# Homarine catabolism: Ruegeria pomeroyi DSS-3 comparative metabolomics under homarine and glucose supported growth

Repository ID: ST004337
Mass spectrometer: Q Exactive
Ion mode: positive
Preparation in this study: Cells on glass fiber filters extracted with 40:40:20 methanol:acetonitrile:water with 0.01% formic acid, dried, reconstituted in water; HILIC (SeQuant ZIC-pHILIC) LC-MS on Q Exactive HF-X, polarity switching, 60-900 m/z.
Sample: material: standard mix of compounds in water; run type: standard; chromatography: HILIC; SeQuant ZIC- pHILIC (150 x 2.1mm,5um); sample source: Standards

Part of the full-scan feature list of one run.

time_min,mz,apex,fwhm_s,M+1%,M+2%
9.01,254.0998,1.5e5,7,-,-
9.01,241.0683,7.2e4,7,-,-
9.03,341.1740,2.3e5,10,-,-
9.03,174.0501,1.6e5,17,-,-
9.03,131.0836,1.6e5,12,-,-
9.03,208.0635,1.2e5,13,-,-
9.03,75.1005,6.8e4,25,-,-
9.03,113.0600,4.9e4,14,-,-
9.04,172.1161,2.0e5,88,-,-
9.04,112.0760,9.0e4,8,-,-
9.04,234.1086,6.5e4,10,-,-
9.04,165.0707,4.5e4,13,-,-
9.04,127.0867,4.3e4,15,-,-
9.04,156.1020,4.2e4,17,-,-
9.07,445.1651,4.5e4,12,-,-
9.07,315.3006,3.4e4,7,-,-
9.09,109.0763,3.8e4,8,-,-
9.09,232.0404,3.6e4,8,-,-
9.09,84.0580,2.7e4,5,-,-
9.10,311.0737,4.9e4,14,-,-
9.10,96.0812,4.9e4,14,-,-
9.10,93.0219,4.5e4,12,-,-
9.10,129.0661,3.6e4,8,-,-
9.10,107.0706,3.4e4,7,-,-
9.10,123.0555,3.4e4,6,-,-
9.12,112.0621,6.2e4,7,-,-
9.12,151.0353,5.1e4,15,-,-
9.12,228.0688,4.8e4,10,-,-
9.12,88.1126,4.2e4,8,-,-
9.12,72.0451,3.0e4,10,-,-
9.12,101.0602,3.0e4,9,-,-
9.13,236.0727,6.5e4,22,-,-
9.13,174.0762,4.1e4,6,-,-
9.13,275.0911,3.7e4,10,-,-
9.13,204.0633,2.9e4,8,-,-
9.15,124.0476,6.3e4,9,-,-
9.15,236.1117,5.5e4,13,-,-
9.15,66.0345,3.3e4,5,-,-
9.17,95.0496,2.1e5,15,-,-
9.17,306.1182,1.4e5,21,14,-
9.17,121.0650,7.6e4,14,-,-
9.17,285.0696,5.0e4,12,-,-
9.17,327.1300,4.0e4,8,-,-
9.17,248.0268,3.9e4,6,-,-
9.18,226.0451,1.8e5,14,-,-
9.18,148.0474,5.1e4,8,-,-
9.18,352.2594,2.7e4,7,-,-
9.20,161.1074,8.6e4,50,-,-
9.20,273.0943,7.1e4,13,-,-
9.20,223.1077,6.4e4,16,-,-
9.20,150.0267,4.3e4,16,-,-
9.20,137.1155,3.4e4,12,-,-
9.20,107.0607,3.2e4,8,-,-
9.21,126.0663,4.6e4,13,-,-
9.21,187.1442,4.3e4,14,-,-
9.21,230.2479,3.9e4,15,-,-
9.21,252.0479,3.9e4,9,-,-
9.23,97.0401,7.9e4,25,-,-
9.23,392.2874,4.1e4,16,-,-
9.24,144.9275,4.3e4,10,-,-
9.26,261.1206,6.8e4,18,-,-
9.26,220.1333,6.4e4,19,-,-
9.26,95.0443,5.3e4,17,-,-
9.26,396.3947,4.8e4,9,-,-
9.26,120.0657,3.2e4,9,-,-
9.27,167.1543,4.3e4,10,-,-
9.27,162.0087,4.3e4,13,-,-
9.27,151.0225,3.8e4,8,-,-
9.29,105.0451,4.9e4,15,-,-
9.29,265.0655,4.1e4,11,-,-
9.29,116.1072,4.1e4,8,-,-
9.30,60.0582,2.3e5,78,-,-
9.30,175.1230,6.9e4,7,-,-
9.30,286.1037,5.5e4,16,-,-
9.30,96.0449,4.5e4,17,-,-
9.30,240.1425,4.5e4,16,-,-
9.30,111.0669,3.7e4,14,-,-
9.32,313.1431,7.1e4,43,-,-
9.32,119.0687,6.3e4,30,-,-
9.33,204.1231,2.7e5,5,-,-
9.33,102.0554,2.5e5,5,-,-
9.33,99.0558,2.4e5,3,-,-
9.33,124.0871,2.1e5,5,-,-
9.33,218.1387,2.1e5,12,-,-
9.33,85.0766,2.0e5,8,-,-
9.33,84.0450,2.0e5,8,-,-
9.33,87.0559,2.0e5,8,-,-
9.33,128.0820,1.9e5,6,-,-
9.33,103.0871,1.7e5,5,-,-
9.33,111.0556,1.7e5,8,-,-
9.33,88.0511,1.4e5,7,-,-
9.33,111.0920,1.4e5,10,-,-
9.33,145.0973,1.3e5,4,-,-
9.33,91.0508,1.2e5,6,-,-
9.33,100.0874,9.9e4,5,-,-
9.33,225.2074,9.9e4,42,-,-
9.33,132.1020,8.6e4,15,-,-
9.33,115.0505,7.6e4,7,-,-
9.33,162.1125,5.9e4,10,-,-
9.33,252.1444,5.4e4,11,-,-
9.33,60.0674,5.2e4,18,-,-
9.33,86.0970,5.1e4,7,-,-
9.35,112.0509,7.1e4,23,-,-
9.36,75.0270,9.1e4,11,-,-
9.36,263.2346,7.9e4,19,-,-
9.36,163.0754,5.4e4,13,-,-
9.36,270.1479,5.4e4,22,-,-
9.36,168.0575,5.0e4,13,-,-
9.38,60.0582,2.5e5,14,-,-
9.38,191.1273,2.0e5,13,-,-
9.38,117.0680,1.6e5,8,-,-
9.38,74.0244,1.4e5,10,-,-
9.38,422.1930,1.4e5,10,-,-
9.38,327.1583,9.5e4,15,-,-
9.38,279.1547,8.9e4,11,-,-
9.38,141.0005,8.4e4,35,-,-
9.38,398.1203,7.7e4,6,-,-
9.38,220.0931,5.5e4,7,-,-
9.39,210.0172,2.1e5,19,-,-
9.39,265.1360,2.0e5,13,-,-
9.39,252.1194,9.2e4,17,-,-
9.41,354.1689,7.7e4,11,-,-
9.41,336.1652,7.6e4,10,-,-
9.42,128.0707,1.5e5,14,-,-
9.42,190.0310,1.1e5,14,-,-
9.42,399.1230,1.0e5,13,-,-
9.42,167.0529,6.6e4,17,-,-
9.42,95.0444,6.0e4,16,-,-
9.42,536.1656,5.1e4,7,-,-
9.44,143.1179,2.2e5,14,-,-
9.44,122.0814,2.1e5,12,-,-
9.44,233.0872,1.7e5,20,-,-
9.44,221.1021,1.6e5,14,-,-
9.44,376.1512,1.6e5,11,-,-
9.44,229.0773,1.3e5,11,-,-
9.44,282.1544,1.2e5,16,-,-
9.44,324.1655,1.0e5,15,-,-
9.44,103.0394,7.9e4,15,-,-
9.44,228.0150,7.5e4,8,-,-
9.44,353.0809,7.3e4,9,-,-
9.44,226.7663,6.2e4,9,-,-
9.44,267.1010,6.1e4,10,-,-
9.44,222.1124,5.0e4,16,-,-
9.45,454.1717,1.7e5,11,-,-
9.45,261.0290,8.0e4,20,-,-
9.45,94.0656,7.2e4,34,-,-
9.45,242.2228,5.5e4,12,-,-
9.47,190.1207,2.3e5,13,-,-
9.47,211.0578,2.1e5,14,-,-
9.47,204.0090,1.9e5,17,-,-
9.47,171.0652,9.3e4,13,-,-
9.47,97.0401,6.3e4,25,-,-
9.47,102.0667,4.6e4,15,-,-
9.48,241.1545,8.2e4,71,-,-
9.48,306.0807,5.1e4,11,-,-
9.48,224.1061,3.2e4,4,-,-
9.50,189.0387,8.6e4,21,-,-
9.50,240.1425,6.1e4,11,-,-
9.51,150.0267,5.1e4,9,-,-
9.51,245.0885,4.2e4,8,-,-
9.51,106.0530,4.1e4,11,-,-
9.51,157.1700,3.9e4,12,-,-
9.51,112.0621,3.7e4,5,-,-
9.53,84.0562,4.3e4,9,-,-
9.55,87.0923,4.0e4,7,-,-
9.56,329.2792,3.8e4,7,-,-
9.56,89.0351,3.6e4,21,-,-
9.56,191.1108,3.3e4,25,-,-
9.56,143.0485,3.1e4,18,-,-
9.58,274.0567,4.7e4,11,-,-
9.58,278.9033,3.5e4,15,-,-
9.58,536.1654,3.4e4,17,-,-
9.58,63.0641,3.0e4,20,-,-
9.59,304.1501,5.4e4,12,-,-
9.59,116.1073,4.0e4,21,-,-
9.59,226.7634,2.8e4,9,-,-
9.59,128.0820,2.7e4,15,-,-
9.59,142.1226,2.7e4,11,-,-
9.61,137.1074,2.2e4,15,-,-
9.62,62.9825,8.7e4,38,-,-
9.62,300.9768,3.9e4,9,-,-
9.62,67.0424,3.4e4,11,-,-
9.62,158.0925,3.3e4,12,-,-
9.62,172.0969,2.5e4,10,-,-
9.62,107.0706,2.2e4,13,-,-
9.64,230.1076,6.4e4,13,-,-
9.64,120.9725,6.4e4,11,-,-
9.64,144.9275,6.1e4,18,-,-
9.64,316.1882,5.4e4,25,-,-
9.64,278.9947,3.6e4,14,-,-
9.65,60.0582,2.0e5,12,9,-
9.65,220.1333,6.2e4,12,-,-
9.65,85.0515,2.3e4,18,-,-
9.67,352.2592,3.3e4,7,-,-
9.67,299.9425,3.3e4,11,-,-
9.68,128.9536,2.2e5,19,-,-
9.68,186.9440,5.0e4,18,-,-
9.68,197.0084,2.4e4,6,-,-
9.70,275.0911,5.2e4,21,-,-
9.70,293.1244,5.1e4,16,-,-
9.70,115.0950,2.7e4,19,-,-
9.70,230.1018,2.3e4,6,-,-
9.71,193.1587,2.8e4,9,-,-
9.71,108.0564,2.3e4,8,-,-
9.73,440.1924,8.1e4,17,-,-
9.73,164.0069,2.4e4,8,-,-
9.73,119.0833,2.1e4,9,-,-
9.74,100.0510,2.8e4,17,-,-
9.74,176.0919,2.5e4,14,-,-
9.76,121.0319,3.2e4,13,-,-
9.76,173.1285,2.7e4,10,-,-
9.76,78.9563,2.5e4,8,-,-
9.76,84.0580,2.2e4,10,-,-
9.78,96.0813,3.3e4,16,-,-
9.78,198.1854,2.8e4,9,-,-
9.78,137.1154,2.8e4,13,-,-
9.78,226.1077,2.3e4,7,-,-
9.79,306.1181,1.5e5,15,-,-
9.79,271.0165,7.8e4,27,-,-
9.79,105.0443,4.9e4,42,-,-
9.79,120.0908,2.6e4,13,-,-
9.81,311.0738,6.7e4,16,-,-
9.81,217.1071,4.8e4,10,-,-
9.81,156.1020,3.4e4,17,-,-
9.81,284.1966,3.4e4,13,-,-
9.81,93.0453,3.3e4,19,-,-
9.81,266.0995,3.2e4,16,-,-
9.81,179.1259,2.7e4,8,-,-
9.81,137.0652,2.3e4,6,-,-
9.82,229.0681,1.8e5,12,-,-
9.82,234.1856,3.1e4,16,-,-
9.82,263.1247,2.7e4,5,-,-
9.82,171.1381,2.6e4,17,-,-
9.82,96.0561,2.5e4,8,-,-
9.84,60.0582,2.4e5,15,-,-
9.84,226.1802,3.6e4,20,-,-
9.84,475.0815,3.4e4,8,-,-
9.84,160.0606,3.2e4,7,-,-
9.84,291.0505,3.2e4,9,-,-
9.85,249.0345,2.5e5,24,-,-
9.85,305.0298,1.6e5,14,-,-
9.85,439.1439,1.4e5,17,-,-
9.85,308.1338,9.3e4,9,-,-
9.85,88.0221,6.8e4,22,-,-
9.85,100.0398,5.5e4,12,-,-
9.85,129.0660,4.4e4,26,-,-
9.85,432.1054,4.0e4,4,-,-
9.85,122.5473,3.7e4,17,-,-
9.85,117.0549,2.8e4,6,-,-
9.85,201.0756,2.4e4,7,-,-
9.87,453.0995,1.9e5,9,-,-
9.87,185.0922,1.1e5,12,-,-
9.87,423.0847,1.1e5,19,-,-
9.87,453.0838,7.4e4,16,-,-
9.87,300.0746,4.4e4,14,-,-
9.87,420.1296,4.3e4,12,-,-
9.87,334.1497,3.4e4,12,-,-
9.87,192.0867,3.3e4,8,-,-
9.87,232.1191,3.2e4,19,-,-
9.87,89.1079,3.1e4,23,-,-
9.89,268.0665,2.4e5,22,23,-
9.89,241.0682,2.0e5,21,-,-
9.89,163.0733,1.6e5,11,-,-
9.89,105.0550,1.1e5,13,-,-
9.89,142.0499,6.6e4,7,-,-
9.89,102.0343,5.9e4,8,-,-
9.89,265.0086,4.7e4,18,-,-
9.89,206.0401,4.7e4,19,-,-
9.89,321.0037,3.3e4,5,-,-
9.90,184.0581,1.7e5,14,-,-
9.90,191.0915,9.1e4,16,-,-
9.90,266.1235,8.5e4,9,-,-
9.90,114.0665,4.8e4,29,-,-
9.90,138.0663,4.7e4,27,-,-
9.90,213.0935,3.5e4,28,-,-
9.90,161.5414,3.4e4,8,-,-
9.90,279.1590,3.1e4,24,-,-
9.92,128.0708,1.4e5,18,-,-
9.92,216.0666,5.6e4,14,-,-
9.92,388.1084,5.3e4,11,-,-
9.92,410.1034,4.6e4,13,-,-
9.92,240.0532,3.9e4,15,-,-
9.92,106.0529,3.8e4,16,-,-
9.92,95.0497,3.0e4,17,-,-
9.93,220.1290,1.1e5,16,-,-
9.93,367.0942,3.6e4,12,-,-
9.96,165.0707,7.0e4,25,-,-
9.96,208.1181,5.9e4,10,-,-
9.96,284.0441,5.5e4,20,-,-
9.98,93.0408,5.0e4,44,-,-
9.98,95.0861,4.2e4,29,-,-
9.98,84.0450,3.8e4,5,-,-
9.99,102.0918,2.5e5,16,-,-
9.99,139.1231,8.0e4,7,-,-
9.99,388.1270,7.5e4,18,-,-
9.99,289.0144,6.8e4,26,-,-
9.99,133.0609,6.5e4,18,-,-
9.99,162.6501,6.1e4,13,-,-
9.99,294.2064,4.7e4,44,-,-
9.99,475.0661,4.1e4,15,-,-
10.01,161.5773,7.2e4,6,-,-
10.01,125.0711,4.6e4,7,-,-
10.01,315.1582,3.3e4,20,-,-
10.02,290.0484,1.3e5,24,-,-
10.02,60.0816,6.7e4,20,-,-
10.02,343.2953,5.6e4,25,-,-
10.02,100.0398,5.0e4,6,-,-
10.02,94.5460,4.7e4,21,-,-
10.02,88.0512,4.5e4,6,-,-
10.04,60.0581,2.0e5,4,-,-
10.04,261.1209,7.5e4,61,-,-
10.04,139.0502,5.2e4,25,-,-
10.04,396.3948,4.7e4,19,-,-
10.04,407.0977,4.4e4,15,-,-
10.04,126.0664,4.3e4,33,-,-
10.04,93.0219,4.2e4,37,-,-
10.04,290.2691,3.0e4,6,-,-
10.04,123.9084,2.8e4,7,-,-
10.05,218.1387,6.9e4,10,-,-
10.05,198.1492,4.6e4,12,-,-
10.05,123.9527,4.4e4,21,-,-
10.05,225.0730,4.1e4,21,-,-
10.07,94.0456,2.7e5,25,-,-
10.07,103.0394,7.4e4,12,-,-
10.07,190.0500,7.2e4,180,-,-
10.07,429.0927,6.1e4,28,-,-
10.07,226.7629,5.2e4,23,-,-
10.07,316.1883,5.2e4,28,-,-
10.08,75.1005,7.0e4,44,-,-
10.08,176.0919,7.0e4,11,-,-
10.10,180.1594,5.7e4,23,-,-
10.10,146.5775,5.1e4,15,-,-
10.10,352.2594,3.2e4,13,-,-
10.10,84.0814,2.3e4,33,-,-
10.12,60.0674,3.4e4,33,-,-
10.13,147.1146,2.3e5,10,-,-
10.13,62.9825,7.8e4,41,-,-
10.13,161.0962,5.0e4,65,-,-
10.13,116.1073,4.9e4,76,-,-
10.15,137.9837,3.7e4,10,-,-
10.15,244.1182,3.7e4,7,-,-
10.15,218.9891,3.2e4,9,-,-
10.15,188.1282,2.2e4,15,-,-
10.17,203.0153,2.0e5,12,-,-
10.17,130.1592,1.8e5,124,-,-
10.17,187.1441,4.3e4,31,-,-
10.17,339.0648,3.8e4,8,-,-
10.17,67.0424,3.2e4,8,-,-
10.18,263.0738,7.4e4,11,-,-
10.18,361.0465,5.7e4,9,-,-
10.18,221.0132,3.9e4,6,-,-
10.18,222.0473,2.7e4,5,-,-
10.18,124.0041,2.3e4,6,-,-
10.20,240.0578,1.0e5,11,-,-
10.20,262.0397,8.6e4,14,-,-
10.20,175.1230,3.4e4,55,-,-
10.20,167.0429,2.4e4,11,-,-
10.21,322.0609,6.1e4,9,-,-
10.21,181.0337,3.6e4,6,-,-
10.21,212.1436,3.3e4,5,-,-
10.21,111.0669,2.3e4,52,-,-
10.21,92.0712,2.2e4,52,-,-
10.21,322.0726,2.1e4,9,-,-
10.23,145.0609,4.0e4,11,-,-
10.23,315.3005,2.5e4,39,-,-
10.23,113.0461,2.1e4,27,-,-
10.23,344.0551,2.1e4,8,-,-
10.23,96.0562,2.1e4,18,-,-
10.24,300.0789,4.4e4,11,-,-
10.24,329.2797,2.6e4,43,-,-
10.26,159.0765,2.2e4,22,-,-
10.27,164.0295,1.2e5,14,-,-
10.27,185.0534,6.0e4,12,-,-
10.29,86.0606,2.6e5,12,-,-
10.29,204.0096,3.3e4,22,-,-
10.29,224.0881,2.7e4,17,-,-
10.31,223.0541,3.0e4,13,-,-
10.32,165.0583,7.5e4,11,-,-
10.34,180.0618,3.8e4,17,-,-
10.35,361.1093,2.5e4,9,-,-
10.37,182.0275,2.7e4,18,-,-
10.37,110.0604,2.5e4,10,-,-
10.39,106.0530,3.8e4,19,-,-
10.39,296.0717,2.5e4,19,-,-
10.40,89.1079,2.2e4,58,-,-
10.42,163.0754,3.7e4,25,-,-
10.42,191.1108,3.6e4,32,-,-
10.42,213.0370,2.8e4,14,-,-
10.42,256.1656,2.6e4,46,-,-
10.42,153.0909,2.5e4,11,-,-
10.42,138.0550,2.1e4,38,-,-
10.43,463.1954,4.5e4,21,-,-
10.43,453.1520,3.5e4,10,-,-
10.43,85.0515,2.7e4,12,-,-
10.43,251.0544,2.2e4,17,-,-
10.45,161.0921,4.2e4,23,-,-
10.45,99.0922,3.0e4,10,-,-
10.45,152.0819,2.5e4,19,-,-
10.45,153.0771,2.2e4,6,-,-
10.47,86.0606,2.7e5,8,-,-
